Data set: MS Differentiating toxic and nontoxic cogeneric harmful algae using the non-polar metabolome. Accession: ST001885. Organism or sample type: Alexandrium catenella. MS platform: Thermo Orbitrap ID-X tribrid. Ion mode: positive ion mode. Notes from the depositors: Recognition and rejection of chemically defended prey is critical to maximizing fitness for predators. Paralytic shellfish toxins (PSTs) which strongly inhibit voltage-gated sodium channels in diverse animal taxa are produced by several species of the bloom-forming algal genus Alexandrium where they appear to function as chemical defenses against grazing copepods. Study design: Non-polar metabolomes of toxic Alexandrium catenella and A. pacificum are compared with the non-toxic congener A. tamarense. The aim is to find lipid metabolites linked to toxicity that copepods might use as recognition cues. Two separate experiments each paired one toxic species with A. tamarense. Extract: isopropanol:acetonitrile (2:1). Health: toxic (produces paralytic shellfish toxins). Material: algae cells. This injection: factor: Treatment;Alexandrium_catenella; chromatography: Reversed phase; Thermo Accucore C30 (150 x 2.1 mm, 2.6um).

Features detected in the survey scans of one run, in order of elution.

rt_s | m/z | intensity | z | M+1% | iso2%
515 | 878.817 | 4.7e5 | - | - | -
515 | 1147.888 | 1.4e6 | - | - | -
515 | 1116.917 | 1.3e6 | 1 | 72 | 35
515 | 1213.010 | 7.2e5 | 1 | 91 | -
515 | 1227.026 | 5.2e5 | 1 | 88 | 58
515 | 764.575 | 4.6e5 | - | - | -
515 | 1149.894 | 4.3e5 | - | - | -
515 | 1959.633 | 4.1e5 | - | - | -
515 | 448.327 | 3.9e5 | - | - | -
516 | 728.659 | 1.6e6 | 1 | 43 | -
516 | 1182.942 | 1.5e6 | 1 | 96 | 38
516 | 700.627 | 5.4e5 | - | - | -
516 | 1988.657 | 4.4e5 | - | - | -
516 | 436.342 | 4.3e5 | - | - | -
516 | 1175.841 | 4.1e5 | 1 | 109 | -
516 | 869.743 | 4.0e5 | - | - | -
516 | 1961.638 | 3.9e5 | - | - | -
517 | 1239.005 | 4.2e6 | 1 | 82 | 45
517 | 1133.851 | 2.7e6 | 1 | 97 | 36
517 | 479.392 | 1.7e6 | - | - | -
517 | 952.834 | 8.8e5 | - | - | -
517 | 1181.922 | 8.5e5 | 1 | 57 | -
517 | 927.821 | 5.4e5 | 1 | 73 | -
517 | 1991.605 | 4.1e5 | - | - | -
517 | 1198.974 | 3.3e6 | 1 | 89 | 41
517 | 1212.989 | 2.4e6 | 1 | 88 | 43
517 | 1985.647 | 6.6e5 | 1 | 189 | -
517 | 888.802 | 5.5e5 | - | - | -
518 | 976.833 | 4.2e6 | 1 | 63 | -
518 | 862.786 | 4.0e6 | 1 | 58 | 18
518 | 1210.974 | 4.1e5 | - | - | -
518 | 980.855 | 6.8e5 | - | - | -
518 | 1960.635 | 4.4e5 | - | - | -
518 | 915.778 | 4.1e5 | - | - | -
519 | 970.880 | 1.4e6 | 1 | 78 | 33
519 | 984.895 | 1.1e6 | 1 | 71 | -
519 | 905.757 | 6.4e5 | - | - | -
519 | 1007.883 | 5.4e5 | - | - | -
519 | 954.884 | 4.4e5 | - | - | -
520 | 910.823 | 4.1e6 | 1 | 64 | 22
520 | 884.807 | 2.0e6 | 1 | 62 | -
520 | 1812.525 | 5.1e5 | 1 | 97 | 95
520 | 1760.493 | 4.8e5 | 1 | 110 | 53
520 | 992.864 | 4.3e5 | 1 | 88 | -
520 | 978.848 | 3.1e6 | 1 | 71 | -
520 | 1807.569 | 1.7e6 | 1 | 117 | 92
520 | 1755.538 | 1.5e6 | 1 | 151 | 95
520 | 1066.901 | 1.1e6 | 1 | 65 | 20
520 | 980.900 | 8.3e5 | 1 | 59 | -
520 | 1786.509 | 7.3e5 | 1 | 126 | 97
520 | 173.449 | 6.3e5 | - | - | -
520 | 579.535 | 4.8e5 | - | - | -
520 | 971.747 | 4.8e5 | - | - | -
520 | 1078.895 | 4.2e5 | 1 | 99 | -
521 | 1781.554 | 3.3e6 | 1 | 147 | 92
521 | 836.770 | 3.1e6 | 1 | 51 | 16
521 | 1883.600 | 1.1e6 | 1 | 128 | 95
521 | 1006.880 | 7.9e5 | - | - | -
521 | 968.900 | 5.6e5 | - | - | -
521 | 938.817 | 4.3e5 | - | - | -
521 | 1023.759 | 3.9e5 | - | - | -
521 | 1857.585 | 4.0e6 | 1 | 142 | 102
521 | 1836.525 | 1.3e6 | 1 | 123 | 90
521 | 974.817 | 1.2e6 | 1 | 95 | -
521 | 945.731 | 1.0e6 | 1 | 47 | -
521 | 1862.541 | 8.7e5 | 1 | 160 | 93
521 | 978.832 | 7.3e5 | - | - | -
521 | 997.745 | 6.9e5 | - | - | -
521 | 1818.593 | 5.3e5 | - | - | -
522 | 953.837 | 2.4e6 | 1 | 49 | 12
522 | 1144.948 | 1.2e6 | 1 | 88 | -
522 | 966.849 | 8.6e5 | 1 | 86 | -
522 | 894.755 | 5.8e5 | 1 | 82 | -
522 | 968.770 | 5.2e5 | - | - | -
522 | 898.786 | 4.3e6 | 1 | 57 | -
522 | 173.448 | 7.4e5 | - | - | -
522 | 1118.932 | 6.4e5 | 1 | 87 | -
522 | 810.755 | 4.8e5 | - | - | -
522 | 1040.885 | 4.0e5 | 1 | 69 | -
523 | 1909.616 | 1.8e6 | 1 | 158 | -
523 | 371.316 | 1.2e6 | 1 | 27 | -
523 | 1935.632 | 8.9e5 | 1 | 94 | 79
523 | 1914.572 | 7.7e5 | 1 | 105 | 87
523 | 279.159 | 6.5e5 | - | - | -
523 | 1034.854 | 5.0e5 | 1 | 74 | -
523 | 1094.932 | 4.7e5 | - | - | -
523 | 1146.956 | 4.0e5 | - | - | -
524 | 754.729 | 9.4e5 | 1 | 49 | -
524 | 1112.958 | 8.6e5 | 1 | 84 | 37
524 | 1069.920 | 6.5e5 | - | - | -
524 | 1052.865 | 4.6e5 | 1 | 53 | -
525 | 1098.942 | 1.1e6 | 1 | 82 | 38
525 | 1058.911 | 8.5e5 | 1 | 82 | -
525 | 1033.819 | 7.8e5 | 1 | 98 | -
525 | 1044.895 | 4.2e5 | 1 | 105 | -
525 | 1042.901 | 3.8e5 | - | - | -
525 | 1987.663 | 1.6e6 | 1 | 144 | -
525 | 392.288 | 1.3e6 | - | - | -
525 | 856.775 | 5.0e5 | 1 | 47 | -
525 | 808.776 | 4.5e5 | - | - | -
525 | 868.739 | 4.2e5 | - | - | -
525 | 1992.618 | 3.9e5 | 1 | 187 | 76
526 | 1961.647 | 8.5e5 | 1 | 157 | -
526 | 1023.778 | 8.2e5 | 1 | 68 | 25
526 | 1075.791 | 4.9e5 | 1 | 49 | -
526 | 1046.911 | 4.3e6 | 1 | 80 | 28
526 | 1060.927 | 3.2e6 | 1 | 65 | 29
527 | 981.788 | 3.8e6 | 1 | 65 | 23
527 | 492.405 | 2.9e6 | 1 | 37 | -
527 | 458.420 | 8.5e5 | 1 | 32 | -
527 | 1168.948 | 3.0e6 | 1 | 98 | -
527 | 1194.964 | 1.6e6 | 1 | 85 | -
527 | 1120.948 | 1.3e6 | 1 | 76 | 26
527 | 1411.203 | 1.1e6 | 1 | 111 | 52
527 | 1026.848 | 1.1e6 | 1 | 59 | -
527 | 1068.917 | 8.4e5 | - | - | -
527 | 1173.903 | 7.5e5 | 1 | 74 | -
527 | 1172.970 | 5.2e5 | - | - | -
527 | 1240.030 | 4.8e5 | - | - | -
528 | 413.266 | 8.0e5 | 1 | 23 | -
528 | 824.770 | 6.7e5 | - | - | -
528 | 369.352 | 6.1e5 | - | - | -
528 | 952.833 | 2.9e6 | 1 | 64 | 21
528 | 1000.833 | 8.5e5 | 1 | 82 | -
528 | 1578.342 | 4.0e5 | - | - | -
529 | 907.773 | 2.0e6 | 1 | 67 | -
529 | 868.740 | 7.0e5 | - | - | -
529 | 896.770 | 6.8e5 | - | - | -
529 | 894.754 | 5.6e5 | - | - | -
529 | 1862.618 | 4.5e5 | 1 | 67 | -
529 | 986.911 | 3.9e6 | 1 | 73 | 23
529 | 905.825 | 1.7e6 | - | - | -
529 | 930.848 | 1.0e6 | 1 | 88 | -
529 | 1574.390 | 9.3e5 | - | - | -
529 | 949.745 | 8.3e5 | 1 | 74 | -
529 | 1766.541 | 7.9e5 | 1 | 134 | 101
529 | 897.731 | 6.2e5 | - | - | -
529 | 958.880 | 6.2e5 | 1 | 79 | -
530 | 900.802 | 1.8e6 | 1 | 60 | -
530 | 918.849 | 1.3e6 | - | - | -
530 | 1267.079 | 7.5e5 | 1 | 115 | -
530 | 944.864 | 7.3e5 | - | - | -
530 | 1785.584 | 4.4e5 | - | - | -
531 | 1740.525 | 4.5e6 | 1 | 115 | 71
531 | 932.864 | 4.3e6 | 1 | 68 | -
531 | 917.828 | 1.5e6 | - | - | -
531 | 929.828 | 1.4e6 | 1 | 58 | -
531 | 908.807 | 3.1e6 | 1 | 73 | -
531 | 919.852 | 1.3e6 | - | - | -
532 | 890.817 | 6.0e5 | - | - | -
532 | 859.772 | 5.9e5 | - | - | -
532 | 884.230 | 7.3e5 | - | - | -
532 | 1715.573 | 6.0e5 | - | - | -
533 | 551.503 | 3.7e6 | 1 | 50 | -
533 | 603.535 | 2.1e6 | 1 | 55 | -
533 | 918.831 | 9.1e5 | - | - | -
533 | 1714.509 | 4.7e6 | - | - | -
533 | 1716.516 | 4.0e6 | 1 | 46 | -
533 | 893.836 | 8.3e5 | - | - | -
533 | 910.813 | 7.1e5 | - | - | -
533 | 1850.590 | 6.8e5 | - | - | -
533 | 1741.559 | 5.6e5 | 1 | 160 | -
533 | 855.803 | 5.2e5 | - | - | -
533 | 869.466 | 5.1e5 | - | - | -
533 | 885.246 | 4.8e5 | - | - | -
533 | 1783.781 | 4.7e5 | - | - | -
533 | 843.774 | 4.6e5 | - | - | -
534 | 882.791 | 3.3e6 | 1 | 67 | 14
534 | 173.448 | 2.1e6 | - | - | -
534 | 173.449 | 2.0e6 | - | - | -
535 | 854.799 | 3.4e6 | - | - | -
535 | 906.848 | 2.5e6 | 1 | 89 | -
535 | 891.812 | 1.7e6 | 1 | 30 | -
535 | 1241.063 | 1.3e6 | 1 | 71 | -
535 | 954.847 | 1.0e6 | - | - | -
535 | 1147.967 | 7.1e5 | - | - | -
535 | 1070.932 | 4.8e5 | - | - | -
536 | 894.848 | 3.8e6 | 1 | 63 | 22
536 | 1688.494 | 3.7e6 | 1 | 129 | 74
536 | 892.833 | 1.4e6 | - | - | -
536 | 880.824 | 1.3e6 | - | - | -
536 | 1172.972 | 9.1e5 | - | - | -
536 | 1662.478 | 7.4e5 | 1 | 123 | 62
536 | 929.828 | 6.1e5 | - | - | -
536 | 1026.849 | 1.6e6 | 1 | 95 | -
536 | 936.838 | 1.4e6 | 1 | 75 | -
536 | 923.729 | 8.1e5 | 1 | 50 | -
536 | 963.857 | 4.1e5 | - | - | -
537 | 1120.948 | 1.7e6 | 1 | 64 | 29
537 | 1146.964 | 6.8e5 | - | - | -
537 | 910.822 | 5.6e5 | - | - | -
537 | 871.716 | 5.6e5 | - | - | -
537 | 862.785 | 5.5e5 | - | - | -
537 | 949.744 | 4.8e5 | - | - | -
537 | 1685.253 | 3.9e5 | 1 | 68 | -
538 | 922.786 | 1.3e6 | 1 | 65 | 28
538 | 848.771 | 1.0e6 | - | - | -
538 | 822.755 | 8.7e5 | - | - | -
538 | 1002.848 | 8.5e5 | 1 | 76 | -
538 | 894.754 | 4.8e5 | - | - | -
